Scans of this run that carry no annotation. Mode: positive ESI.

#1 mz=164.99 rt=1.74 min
116.966 <8>
118.963 <14>
139.982 <6>
141.978 <100>
147.044 <17>

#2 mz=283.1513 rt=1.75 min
265.141 <34>
283.151 <100>

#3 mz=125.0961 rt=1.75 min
105.070 <7>
107.086 <81>
125.096 <100>

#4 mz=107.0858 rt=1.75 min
105.045 <6>
105.070 <50>
107.086 <100>

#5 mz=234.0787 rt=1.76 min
145.032 <100>
160.060 <36>
162.059 <7>
192.032 <23>

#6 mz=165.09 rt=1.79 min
116.966 <10>
118.963 <15>
119.049 <4>
139.982 <7>
141.978 <100>
147.044 <22>
165.090 <8>

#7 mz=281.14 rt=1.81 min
120.081 <100>
121.084 <61>
122.088 <24>
134.081 <5>
251.126 <9>
263.126 <17>

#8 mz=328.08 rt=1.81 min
183.149 <12>
199.021 <12>
211.145 <6>
215.139 <100>
328.078 <48>

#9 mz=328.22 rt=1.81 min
183.149 <14>
199.021 <11>
211.144 <6>
215.139 <100>

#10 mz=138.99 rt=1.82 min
111.080 <4>
115.970 <100>
121.029 <12>
121.101 <7>

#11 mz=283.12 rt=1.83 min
265.141 <100>

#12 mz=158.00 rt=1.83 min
106.992 <72>
111.968 <5>
125.003 <100>
158.003 <5>

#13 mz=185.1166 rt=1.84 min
107.086 <94>
109.065 <20>
109.101 <8>
111.044 <8>
115.964 <8>
116.972 <25>
117.980 <23>
121.101 <100>
123.117 <25>
125.060 <25>
125.096 <77>
139.112 <65>
143.106 <29>
149.096 <43>
153.054 <40>
167.107 <74>
167.143 <16>
185.115 <71>

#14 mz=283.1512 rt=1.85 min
265.141 <34>
283.151 <100>

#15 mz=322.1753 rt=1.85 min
120.081 <95>
129.102 <54>
157.097 <29>
166.086 <100>
177.102 <31>
223.107 <73>
322.171 <32>

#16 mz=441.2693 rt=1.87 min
183.149 <43>
211.144 <33>
213.123 <9>
231.134 <100>
328.186 <98>
357.179 <15>

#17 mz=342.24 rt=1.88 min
116.071 <100>
199.180 <94>
227.175 <11>
229.155 <15>

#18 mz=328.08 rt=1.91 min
133.086 <1>
158.097 <1>
183.149 <1>
199.021 <23>
215.139 <14>
229.154 <3>
328.079 <100>

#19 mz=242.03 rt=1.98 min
105.001 <4>
116.053 <11>
121.014 <100>
122.027 <15>
145.032 <52>
162.058 <47>

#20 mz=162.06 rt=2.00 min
105.001 <15>
115.970 <23>
116.053 <34>
120.081 <4>
130.028 <5>
138.986 <81>
145.032 <100>
162.058 <41>

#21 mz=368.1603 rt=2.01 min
130.065 <41>
132.081 <21>
136.076 <63>
144.081 <43>
159.092 <100>
162.055 <12>
170.060 <24>
188.070 <31>
205.097 <9>
351.134 <19>

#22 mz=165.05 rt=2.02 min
116.966 <4>
118.963 <8>
119.049 <14>
141.978 <47>
147.044 <100>

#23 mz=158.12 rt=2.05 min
102.055 <4>
102.092 <5>
106.992 <79>
111.969 <4>
125.003 <100>
158.117 <24>

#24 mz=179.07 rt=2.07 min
105.070 <5>
119.049 <3>
119.086 <7>
121.101 <2>
133.101 <13>
137.060 <47>
137.096 <2>
147.044 <8>
151.075 <3>
151.112 <2>
155.975 <2>
161.059 <5>
161.096 <5>
179.070 <100>

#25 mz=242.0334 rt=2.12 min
116.053 <13>
121.014 <100>
122.027 <14>
145.032 <53>
162.058 <49>

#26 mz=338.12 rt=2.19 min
130.065 <5>
148.075 <11>
160.075 <95>
188.070 <8>
228.101 <8>
256.096 <14>
274.107 <100>
292.117 <10>

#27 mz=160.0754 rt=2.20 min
103.054 <3>
112.022 <6>
113.964 <4>
114.037 <2>
117.057 <5>
118.065 <2>
128.049 <1>
130.065 <20>
132.081 <23>
145.052 <9>
148.075 <10>
158.071 <5>
160.075 <100>

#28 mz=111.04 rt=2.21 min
105.384 <100>

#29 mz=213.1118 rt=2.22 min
107.086 <9>
111.081 <20>
116.071 <6>
121.101 <13>
125.096 <7>
131.086 <7>
135.117 <8>
137.096 <8>
139.075 <7>
149.096 <12>
153.091 <6>
157.086 <21>
167.070 <17>
167.106 <8>
175.096 <20>
195.101 <6>
195.138 <8>
213.111 <100>

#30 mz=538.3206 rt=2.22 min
132.065 <13>
183.149 <10>
211.144 <21>
229.118 <100>

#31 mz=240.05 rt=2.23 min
104.047 <49>
128.053 <15>
135.011 <18>
136.019 <5>
158.990 <4>
160.075 <4>
176.050 <75>
192.050 <11>
193.947 <4>
198.001 <35>
199.063 <28>
217.074 <80>
235.085 <46>
240.048 <100>

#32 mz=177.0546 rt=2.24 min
103.054 <16>
105.070 <5>
107.049 <100>
107.086 <5>
117.033 <17>
119.086 <5>
121.065 <39>
121.101 <7>
131.049 <5>
131.085 <11>
135.044 <8>
145.028 <69>
147.044 <5>
149.023 <27>
149.060 <33>
159.081 <11>
159.117 <7>
177.054 <53>

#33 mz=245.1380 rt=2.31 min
107.086 <24>
109.101 <4>
120.081 <21>
121.101 <7>
125.096 <100>
130.065 <7>
135.080 <12>
143.107 <4>
153.091 <10>
163.111 <5>
171.101 <20>
189.112 <69>
199.044 <5>
227.059 <10>
227.127 <31>
245.139 <40>

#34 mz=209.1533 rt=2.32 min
107.086 <24>
109.065 <32>
109.101 <22>
121.101 <22>
123.080 <100>
125.096 <26>
131.085 <16>
133.101 <46>
135.080 <17>
149.132 <26>
151.112 <93>
153.091 <27>
167.070 <42>
167.143 <31>
173.132 <24>
191.106 <19>
191.143 <24>
209.154 <41>

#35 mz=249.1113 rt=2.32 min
129.070 <4>
131.086 <10>
143.086 <3>
157.065 <6>
159.080 <21>
161.096 <15>
171.080 <3>
173.060 <3>
187.075 <21>
189.091 <10>
189.127 <3>
199.075 <4>
204.078 <10>
216.078 <4>
221.116 <4>
231.101 <9>
231.138 <3>
249.111 <100>

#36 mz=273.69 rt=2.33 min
120.081 <6>
160.076 <9>
188.176 <13>
197.165 <38>
233.077 <8>
251.086 <6>
256.238 <100>
263.139 <19>

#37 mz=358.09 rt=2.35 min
197.006 <7>
199.021 <48>
199.180 <71>
207.065 <4>
227.174 <6>
245.185 <8>
358.089 <100>

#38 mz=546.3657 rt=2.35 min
102.092 <7>
197.165 <15>
225.160 <5>
263.139 <100>
376.222 <5>
546.364 <13>

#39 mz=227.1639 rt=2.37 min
107.086 <19>
109.101 <100>
119.085 <16>
121.028 <14>
121.101 <23>
123.080 <81>
125.096 <42>
127.076 <13>
127.112 <33>
133.101 <36>
135.080 <14>
149.132 <21>
151.112 <94>
165.054 <22>
167.070 <46>
173.132 <27>
191.143 <31>
209.153 <57>

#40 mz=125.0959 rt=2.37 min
105.070 <5>
107.049 <1>
107.086 <29>
109.065 <3>
125.096 <100>

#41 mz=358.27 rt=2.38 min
197.005 <7>
199.021 <60>
199.180 <100>
207.065 <9>
227.175 <12>
245.186 <16>

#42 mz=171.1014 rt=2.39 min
101.097 <6>
107.086 <70>
111.044 <6>
111.081 <11>
125.096 <100>
135.080 <13>
135.117 <6>
139.039 <7>
153.091 <9>
153.127 <5>
171.100 <10>

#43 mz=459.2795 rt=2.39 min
133.086 <100>
177.111 <12>
199.180 <22>
201.123 <7>
213.123 <9>
227.175 <15>
233.078 <8>

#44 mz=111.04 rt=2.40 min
111.044 <41>
111.081 <100>
111.525 <2>

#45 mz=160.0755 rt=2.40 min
103.055 <2>
113.964 <6>
117.057 <8>
118.065 <1>
128.049 <2>
130.065 <19>
132.081 <24>
145.052 <13>
146.060 <2>
148.076 <9>
158.071 <6>
160.075 <100>

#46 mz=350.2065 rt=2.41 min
107.086 <4>
120.081 <100>
157.133 <48>
166.086 <23>
185.128 <9>
191.118 <59>
237.123 <12>
279.170 <5>

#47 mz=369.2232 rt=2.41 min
105.034 <1>
120.065 <1>
147.044 <1>
175.039 <4>
207.065 <11>
247.008 <2>
273.024 <1>
325.192 <1>
351.177 <2>
351.214 <8>
369.225 <100>

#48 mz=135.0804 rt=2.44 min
105.070 <8>
107.049 <4>
107.086 <100>
117.070 <4>
135.080 <25>

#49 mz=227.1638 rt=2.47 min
107.086 <12>
109.101 <100>
119.086 <7>
121.101 <12>
123.080 <35>
123.117 <7>
125.096 <16>
127.075 <8>
127.112 <32>
133.101 <18>
135.080 <7>
149.132 <17>
151.112 <59>
167.143 <9>
169.122 <10>
173.132 <13>
191.143 <16>
209.153 <29>

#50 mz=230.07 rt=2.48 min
105.034 <100>
125.096 <5>
126.099 <4>
141.091 <6>
145.017 <5>
149.059 <17>
163.028 <31>
179.001 <10>
181.038 <6>
197.012 <41>
207.054 <14>
215.022 <11>

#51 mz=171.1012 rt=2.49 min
101.096 <7>
107.086 <72>
109.102 <4>
111.081 <12>
125.096 <100>
135.080 <11>
135.117 <6>
153.091 <7>
153.128 <4>
171.100 <6>

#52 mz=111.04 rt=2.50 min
111.044 <44>
111.081 <100>

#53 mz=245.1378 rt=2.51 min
107.086 <21>
121.101 <4>
125.096 <100>
130.065 <18>
135.080 <9>
143.107 <6>
153.091 <9>
171.101 <16>
189.112 <60>
227.059 <6>
227.128 <25>
245.138 <36>

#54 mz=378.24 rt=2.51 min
120.081 <100>
122.027 <6>
185.165 <30>
219.149 <9>
232.046 <5>
233.165 <34>
265.154 <20>

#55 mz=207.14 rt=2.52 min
119.049 <58>
147.044 <61>
147.117 <5>
149.096 <9>
157.039 <5>
175.039 <100>
179.070 <6>
189.127 <4>
192.041 <7>
207.138 <18>

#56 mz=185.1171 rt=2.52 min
105.070 <6>
107.086 <30>
109.065 <5>
109.101 <5>
111.080 <5>
121.101 <44>
125.096 <31>
131.085 <13>
139.112 <100>
149.096 <39>
149.132 <5>
153.054 <6>
167.106 <18>
167.143 <5>
185.117 <47>

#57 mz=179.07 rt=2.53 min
105.034 <10>
105.070 <11>
119.049 <26>
119.086 <6>
133.065 <19>
133.101 <9>
137.059 <4>
147.044 <100>
161.059 <60>
161.096 <4>
179.070 <74>

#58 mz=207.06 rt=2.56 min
119.049 <56>
147.044 <62>
149.096 <4>
157.040 <5>
175.039 <100>
179.070 <5>
192.041 <6>

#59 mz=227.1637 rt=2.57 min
107.086 <16>
109.101 <100>
119.085 <11>
121.101 <15>
123.080 <53>
125.096 <94>
127.075 <11>
127.112 <30>
133.101 <30>
135.081 <13>
149.132 <25>
151.112 <90>
153.091 <11>
167.143 <13>
169.122 <13>
173.132 <25>
191.143 <31>
209.153 <61>

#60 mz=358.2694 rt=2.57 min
175.039 <21>
199.180 <100>
207.065 <45>
227.175 <9>
245.185 <13>

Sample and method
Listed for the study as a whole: Homo sapiens, Felis catus
Acquired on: qExactive
Study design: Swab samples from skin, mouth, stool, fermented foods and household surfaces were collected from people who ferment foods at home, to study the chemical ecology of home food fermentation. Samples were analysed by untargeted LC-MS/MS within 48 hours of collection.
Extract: 70% methanol swab extract
Method: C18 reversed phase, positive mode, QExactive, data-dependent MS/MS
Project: Fermentation Festival Samples GNPS
Keywords: Fermentation
Repository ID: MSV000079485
